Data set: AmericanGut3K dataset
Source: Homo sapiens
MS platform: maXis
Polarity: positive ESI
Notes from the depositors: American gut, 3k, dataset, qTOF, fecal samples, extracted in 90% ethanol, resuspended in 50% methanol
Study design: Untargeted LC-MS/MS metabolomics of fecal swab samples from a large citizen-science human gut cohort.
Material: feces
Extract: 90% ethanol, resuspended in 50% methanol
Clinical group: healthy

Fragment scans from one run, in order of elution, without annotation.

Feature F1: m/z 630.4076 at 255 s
strong (>30%): 630.4088 199.1323
medium (5-30%): 596.3691 595.3646 229.1441 200.1363 133.0833 131.0705 89.0607

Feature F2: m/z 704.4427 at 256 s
strong (>30%): 704.4436 229.1431
medium (5-30%): 669.4433 636.3815 625.3929 361.2286 317.2001 289.1649 273.1670 230.1466 199.1194 177.1090 143.1048 133.0863 89.0614
weak (<5%): 463.2661 353.1923 322.9733

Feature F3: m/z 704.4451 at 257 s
strong (>30%): 704.4436 229.1433
medium (5-30%): 688.4177 687.4113 669.4102 273.1675 230.1472 177.1131
weak (<5%): 644.0038 627.3431 465.1413 462.2217 361.2246 317.1944 265.1656 255.1587 128.9321 89.0577

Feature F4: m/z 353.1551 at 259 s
strong (>30%): 353.1590
medium (5-30%): 351.2112 337.2004 335.2143 293.1461 291.1556 255.1415 235.1308 233.1135 230.8011 202.1010 175.1104 151.1041 133.1051 132.0578 123.0782 117.0695 93.0792

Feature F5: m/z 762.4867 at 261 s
strong (>30%): 762.4813 199.1339
medium (5-30%): 759.4267 728.4518 679.3104 594.2088 563.2539 554.9839 440.7343 386.2834 232.1298 200.1363 133.0879 132.0788 131.0699 111.0815 103.0721 89.0603

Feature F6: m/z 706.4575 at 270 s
strong (>30%): 706.4647 143.1064
medium (5-30%): 703.3624 689.4333 314.8861 221.1421 177.1048 144.1089 133.0877 89.0600
weak (<5%): 703.4050 565.3227 560.2468

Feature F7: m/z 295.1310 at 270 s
strong (>30%): 149.0594 121.0654 107.0484
medium (5-30%): 293.1401 257.1975 250.9449 245.1584 189.0853 188.0822 179.0151 173.0578 150.0601 150.0275 147.0776 146.0726 119.0792 106.9760 81.0728

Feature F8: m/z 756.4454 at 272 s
strong (>30%): 756.4430
medium (5-30%): 753.3754 752.4868 430.1197 429.1103 385.0932 341.0666 317.1543 145.1225 89.0624
weak (<5%): 753.4948 702.3809 679.4296 437.2226 296.9110 242.1527 207.0092 134.0888

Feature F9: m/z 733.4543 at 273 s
strong (>30%): 143.1063
medium (5-30%): 731.3684 730.8640 651.3816 607.8741 603.3702 596.4951 556.3095 476.1757 361.8572 332.2014 298.9642 229.0820 213.1506 205.0390 191.1443 144.1110 115.0744

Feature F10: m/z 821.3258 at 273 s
strong (>30%): 821.3156
medium (5-30%): 818.3632 817.3718 703.2694 397.2645 389.1510 238.0764 237.0723 193.0455
weak (<5%): 819.5231 770.3038 743.3413 701.4477 651.7337 644.3304 626.2457 424.0851 89.0616

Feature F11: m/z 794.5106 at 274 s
strong (>30%): 794.5099 143.1068
medium (5-30%): 791.3915 791.2792 777.4874 654.1525 561.1917 536.2335 429.1212 357.2868 275.1853 239.1713 193.0463 177.1096 144.1081 133.0849 123.1140 89.0625

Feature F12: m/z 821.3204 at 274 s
strong (>30%): 821.3252
medium (5-30%): 819.4107 819.3627 817.2922 800.3480 782.9365 759.1935 429.1287 419.2267 389.7508 385.1350 385.0877 317.0645 219.7540 193.0475 177.1184 143.1080 113.0581

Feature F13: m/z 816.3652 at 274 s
strong (>30%): 429.1132 385.0890 193.0452 133.0877
medium (5-30%): 816.3552 799.3447 495.1258 474.1393 473.1383 430.1232 430.0692 388.1106 359.0760 341.0660 325.1206 287.6998 237.0688 195.0570

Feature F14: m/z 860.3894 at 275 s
strong (>30%): 860.3937 473.1392 429.1203 385.0879 193.0489
medium (5-30%): 844.3552 843.3654 561.1972 518.6616 517.1703 430.1165 429.0813 359.0757 274.2195 237.0745 182.9453 149.0244 89.0602

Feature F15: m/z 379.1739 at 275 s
strong (>30%): 379.1690
medium (5-30%): 361.2815 344.2637 339.0844 331.6609 319.1707 319.1476 241.1776 238.1203 181.1568 143.0862 121.0570 98.0670
weak (<5%): 359.9952 241.1412 169.1156 159.1145 141.0510

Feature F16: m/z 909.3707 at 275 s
strong (>30%): 909.3705
medium (5-30%): 905.4251 831.0554 761.2327 505.0255 430.1231 429.1176 399.4796 388.1128 385.0829 357.2935 255.1045 135.1194 133.0875
weak (<5%): 637.2196 575.6199 369.2275 237.1158

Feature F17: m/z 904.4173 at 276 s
strong (>30%): 904.4166 473.1416 430.1252 429.1165 386.0957 385.0983 237.0782 193.0474
medium (5-30%): 901.5209 887.4007 703.7543 431.1282 360.0772 339.1216 324.1366 273.0140 175.0339 133.0866

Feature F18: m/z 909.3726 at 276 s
strong (>30%): 909.3764
medium (5-30%): 901.4321 900.0458 729.5591 710.9672 699.3013 601.9598 581.3073 519.9835 430.1269 429.1149 428.2612 385.0904 358.8780 237.0756 141.0929 119.0885 89.0593

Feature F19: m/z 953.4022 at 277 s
strong (>30%): 953.3970
medium (5-30%): 951.4734 951.3405 950.4344 949.4529 813.1967 551.2991 516.1982 479.1322 440.7266 429.1067 386.0981 359.2146 261.1486 237.0696 180.0671 137.0511 133.0863

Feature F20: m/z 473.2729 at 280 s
strong (>30%): 473.2693
medium (5-30%): 446.1946 389.1479 387.2172 335.1123 291.1984 261.1952 220.1431 187.1324 177.1063 168.1069 151.9916 131.0031 123.0241 121.0940 111.1175 93.0711 81.0733

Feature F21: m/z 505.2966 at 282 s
strong (>30%): 505.3007 503.3156
medium (5-30%): 502.4267 489.2950 435.1771 399.1385 395.9604 368.2040 341.1168 321.2485 252.1322 251.1629 231.0213 168.1068 143.1005 130.0760 124.0789 95.0875

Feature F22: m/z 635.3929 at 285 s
strong (>30%): 635.3996
medium (5-30%): 633.8384 633.3001 528.9875 481.2692 408.2072 401.2332 325.1660 300.0789 280.1912 279.0566 255.1153 219.1237 183.1383 155.0990 133.1036 131.0823 89.0591

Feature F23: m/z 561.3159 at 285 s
strong (>30%): 559.4284 559.2955 558.4218 546.1296 541.3967 329.1839 239.1705 175.1327 133.0901 117.0917
medium (5-30%): 515.7709 481.2749 436.0973 429.1195 411.0949 321.2562 190.1134 155.1000

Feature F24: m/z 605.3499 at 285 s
strong (>30%): 605.3517
medium (5-30%): 603.4042 603.3351 602.3894 600.8519 582.3240 467.2314 377.2838 273.0978 221.1385 183.1384 89.0605
weak (<5%): 602.2839 596.8422 583.3342 549.2120 146.0919 133.0809

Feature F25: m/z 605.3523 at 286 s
strong (>30%): 605.3494
medium (5-30%): 603.3375 602.3489 600.0508 598.0180 570.8347 547.3461 529.2769 305.1567 272.0983 244.8201 231.1315 227.1431 177.1113 161.1244 147.1149 133.0779 127.0885

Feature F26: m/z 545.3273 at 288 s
strong (>30%): 545.3325
medium (5-30%): 543.2845 542.2612 524.8311 463.1654 442.9055 422.2484 399.1707 294.1560 285.0053 244.2011 243.1644 225.1814 223.1862 177.1330 175.0962 173.0786 124.0783

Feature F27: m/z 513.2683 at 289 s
strong (>30%): 513.2680
medium (5-30%): 511.2817 511.2417 510.2489 474.9773 455.1953 391.2052 380.8479 258.1623 143.1043 80.0542
weak (<5%): 496.3224 479.3237 348.0278 301.1329 232.1443 165.0533 115.9578

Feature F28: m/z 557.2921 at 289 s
strong (>30%): 557.2944
medium (5-30%): 117.0935
weak (<5%): 555.3475 555.3096 542.4031 523.3052 500.8102 483.3580 330.2076 321.6997 299.1950 247.0779 232.7846 217.1258 177.1653 171.1354 144.1058 143.1067

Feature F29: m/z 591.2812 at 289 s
strong (>30%): 589.3531
medium (5-30%): 589.3025 588.3868 517.3200 227.1599 204.0818 203.0823 188.1098 131.0882
weak (<5%): 589.2490 518.3105 372.2161 353.1955 285.1567 211.0489 155.0795 80.0953 80.0546

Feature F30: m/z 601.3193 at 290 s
strong (>30%): 601.3195
medium (5-30%): 599.3651 599.2823 133.0864
weak (<5%): 598.6542 598.4184 598.3673 545.2807 539.2383 384.7169 303.1536 214.1373 192.1484 188.1100 177.1057 143.1067 141.0709 77.0843

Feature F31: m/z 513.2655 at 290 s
strong (>30%): 513.2663
medium (5-30%): 507.2792 461.2129 461.1640 451.7488 451.1545 443.2144 425.1966 379.1914 284.9855 267.0974 247.0910 242.1942 201.1178 177.1124 171.1410 159.0811 130.1099

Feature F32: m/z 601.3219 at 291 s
strong (>30%): 601.3179
medium (5-30%): 599.2884 538.2917 425.2169 423.2116 381.0984 371.2119 366.7052 295.9893 274.1708 260.9978 175.0967 157.0984 151.0632 134.1124 133.0863 131.0283 103.0719

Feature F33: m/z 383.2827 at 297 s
strong (>30%): 171.1374
medium (5-30%): 365.2518 172.1412

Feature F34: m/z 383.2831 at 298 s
strong (>30%): 171.1377
medium (5-30%): 365.2527 172.1411

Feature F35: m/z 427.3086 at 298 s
strong (>30%): 171.1374
medium (5-30%): 409.2778 172.1404
weak (<5%): 410.2842

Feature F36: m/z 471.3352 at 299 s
strong (>30%): 171.1373
medium (5-30%): 454.3088 453.3049 172.1411

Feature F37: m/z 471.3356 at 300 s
strong (>30%): 171.1376
medium (5-30%): 454.3088 453.3059 172.1410

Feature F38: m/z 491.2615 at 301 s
strong (>30%): 491.2625 489.2675
medium (5-30%): 395.2344
weak (<5%): 268.1444 171.1386

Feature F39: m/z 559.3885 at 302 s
strong (>30%): 171.1375
medium (5-30%): 559.3876 542.3636 541.3580 172.1407 133.0860 89.0606

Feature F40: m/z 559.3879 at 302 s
strong (>30%): 171.1374
medium (5-30%): 559.3878 542.3624 541.3583 172.1409 133.0857
weak (<5%): 89.0603

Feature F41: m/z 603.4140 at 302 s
strong (>30%): 171.1376
medium (5-30%): 603.4146 585.3845 172.1411 133.0858 89.0605
weak (<5%): 586.3893

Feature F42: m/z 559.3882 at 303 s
strong (>30%): 171.1376
medium (5-30%): 559.3873 542.3618 541.3583 172.1408 133.0856
weak (<5%): 89.0606

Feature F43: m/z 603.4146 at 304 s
strong (>30%): 171.1376
medium (5-30%): 603.4144 586.3881 585.3846 172.1404 133.0856 89.0605

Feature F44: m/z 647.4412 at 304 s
strong (>30%): 171.1375
medium (5-30%): 647.4412 630.4138 629.4108 172.1404 133.0855 89.0599

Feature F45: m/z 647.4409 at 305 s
strong (>30%): 647.4426 171.1378
medium (5-30%): 630.4150 629.4114 172.1408 133.0858 89.0603

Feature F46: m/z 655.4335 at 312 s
strong (>30%): 389.2678 372.2591 371.2580 325.2509
medium (5-30%): 655.4340 390.2708 373.2685 354.2487 353.2474 335.2367 326.2557 307.2404 147.1169 98.9856

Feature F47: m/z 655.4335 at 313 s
strong (>30%): 389.2684 371.2567 325.2525
medium (5-30%): 655.4297 390.2720 372.2613 353.2454 335.2326 326.2551 307.2407 147.1162 98.9848
weak (<5%): 243.1373

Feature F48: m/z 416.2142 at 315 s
strong (>30%): 119.0856
medium (5-30%): 135.0816 120.0885

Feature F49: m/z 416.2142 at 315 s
strong (>30%): 119.0857
medium (5-30%): 135.0784 120.0896

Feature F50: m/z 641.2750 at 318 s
strong (>30%): 639.2935 638.2900 581.2517 579.2779 521.2524 323.2575 253.2175 199.1480 135.1215
medium (5-30%): 638.4552 587.4153 560.3068 523.2552 324.2563 291.8326 259.1681 257.1844 81.0358

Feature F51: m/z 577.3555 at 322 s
strong (>30%): 577.3569
medium (5-30%): 575.3652 574.3632 98.9829
weak (<5%): 575.7247 501.3032 489.2880 371.2312 339.2467 275.1981 261.1783 250.8038 248.0952 215.1326 205.1427 183.1167 160.1066 89.0612

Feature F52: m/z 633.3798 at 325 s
strong (>30%): 633.3846 317.2113
medium (5-30%): 630.4664 624.3813 617.3565 483.2747 336.2190 274.1897 259.1757 227.1997 200.1569 199.1511 185.1485 173.1374 157.1044 133.0883 121.1030 89.0599

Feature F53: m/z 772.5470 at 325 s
strong (>30%): 772.5441 770.5228 324.2502 323.2557
medium (5-30%): 769.3629 767.8509 757.4307 737.4952 663.4230 384.2265 339.2555 321.2464 305.2403 269.2156 253.1989 227.1414 177.1624 89.0615

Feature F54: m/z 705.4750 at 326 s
strong (>30%): 357.2789
medium (5-30%): 375.2854 359.2840 358.2818 215.1795
weak (<5%): 355.2676 321.2534 243.2083 203.1761

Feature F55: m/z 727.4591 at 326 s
strong (>30%): 416.2848 415.2811
medium (5-30%): 725.4244 725.3395 724.4159 724.3261 663.4202 434.2936 433.2924 417.2891 415.2305 323.2605 269.2058
weak (<5%): 667.3262 413.2622 357.2756 340.2622 171.1392

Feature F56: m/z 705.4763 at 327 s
strong (>30%): 358.2814 357.2782
medium (5-30%): 375.2840 373.2751 355.2632 275.2031
weak (<5%): 337.2505 321.2554 247.1737 147.1174

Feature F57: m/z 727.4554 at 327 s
strong (>30%): 415.2794 413.2650
medium (5-30%): 725.3365 724.4163 724.3601 723.4144 667.3028 665.3122 607.2696 434.2983 433.2952 416.2832 414.2711 412.3185 357.2827 323.2547 269.2118 89.0636

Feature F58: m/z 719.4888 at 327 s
strong (>30%): 357.2798
medium (5-30%): 619.4025 410.3221 375.2923 373.2707 358.2812 356.2655 355.2632 337.2505 247.1762 235.1648 171.1374
weak (<5%): 358.1593 339.2744 276.1979 227.1978 221.1481 161.1293

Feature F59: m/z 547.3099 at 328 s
strong (>30%): 547.3090
medium (5-30%): 545.3267
weak (<5%): 517.2258 463.1968 438.2460 423.4585 423.1735 386.7743 367.2165 351.2339 291.2242 229.1912 227.1732 219.1501 205.1580 199.1508 103.1259 89.0611

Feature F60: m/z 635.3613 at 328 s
strong (>30%): 635.3592
medium (5-30%): 633.3862 632.3807 615.2733 579.2781 559.2732 519.2578 497.2738 371.1696 345.2048 321.2416 313.1805 257.1951 199.1456 177.1150 173.1316 171.1381
weak (<5%): 119.0969

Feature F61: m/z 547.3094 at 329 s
strong (>30%): 547.3101
medium (5-30%): 545.3390
weak (<5%): 544.3395 504.1120 411.2332 377.1335 272.1681 239.1504 232.1295 229.1936 227.2049 199.1271 189.1591 177.1007 173.1342 171.1343 161.0934 97.0672

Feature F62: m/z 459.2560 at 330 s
strong (>30%): 459.2553
weak (<5%): 457.2802 441.3188 417.1462 415.1692 414.2678 388.2885 368.1553 317.6597 316.3767 302.2253 271.1527 215.7886 171.1376 145.0991 133.0604 131.0843 105.0700

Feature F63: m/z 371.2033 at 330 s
strong (>30%): 371.2032
weak (<5%): 369.3557 369.1260 347.2089 346.2131 329.2007 328.2011 291.1778 245.0802 243.1602 231.0958 217.1620 203.1866 200.1149 195.0989 177.0524 171.0100 133.0865

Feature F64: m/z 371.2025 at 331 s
strong (>30%): 371.2025
medium (5-30%): 177.0528
weak (<5%): 369.3836 369.1355 329.2057 320.2569 311.2169 309.1424 303.1358 286.1169 285.1157 242.1640 231.1706 197.0468 171.0282 137.0583 135.1177 128.0670

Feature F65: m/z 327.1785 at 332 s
strong (>30%): 327.1771
weak (<5%): 303.1625 291.1953 229.1365 221.0984 207.1713 199.0472 189.1609 183.1303 155.0710 149.1369 147.1195 141.1065 139.0091 125.0047 109.1050 97.1050 85.0675

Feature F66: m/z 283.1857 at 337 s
strong (>30%): 283.1868
medium (5-30%): 258.9255 216.9255 194.1627 135.1177 116.9947 99.0829 98.9861 98.1063 85.0675
weak (<5%): 225.1503 123.1144

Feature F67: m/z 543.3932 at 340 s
strong (>30%): 199.1687
medium (5-30%): 543.3919 526.3677 525.3643 200.1720

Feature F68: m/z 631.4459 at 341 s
strong (>30%): 199.1685
medium (5-30%): 631.4457 613.4155 200.1722 133.0857 89.0606

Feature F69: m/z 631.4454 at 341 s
strong (>30%): 199.1686
medium (5-30%): 631.4456 613.4172 200.1720 133.0855 89.0603
weak (<5%): 614.4203

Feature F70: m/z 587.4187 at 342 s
strong (>30%): 199.1686
medium (5-30%): 587.4189 569.3892 200.1722
weak (<5%): 570.3919 133.0854 89.0604

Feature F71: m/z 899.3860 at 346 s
strong (>30%): 899.3932 897.4086
medium (5-30%): 892.0605 840.3725 839.3788 837.3765 820.5993 787.9622 779.3437 717.3516 645.8854 599.2732 413.1901 338.2151 337.2170 323.2606 243.1735 169.1045

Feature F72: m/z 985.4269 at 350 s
strong (>30%): 985.4349 983.4391
medium (5-30%): 982.4283 981.4359 970.8631 925.4091 903.5537 865.3743 830.7371 805.3919 654.6796 638.9592 606.9602 385.1720 281.1573 225.1315 167.0857 117.0694

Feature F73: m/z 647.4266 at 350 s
strong (>30%): 647.4358 227.1770
medium (5-30%): 645.4244 645.3620 644.4233 575.2953 475.2601 471.2262 467.2769 287.1950 273.2210 228.2149 228.1850 199.1348 171.1002 147.1129 133.0882 130.0789

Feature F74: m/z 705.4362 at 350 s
strong (>30%): 702.4966 619.3964 605.4259 597.3336 587.3039 381.2053 363.1971 227.2001 184.0768 133.0856 90.0640
medium (5-30%): 687.4178 487.2776 388.2751 383.2762 269.2089 177.1123 89.0603
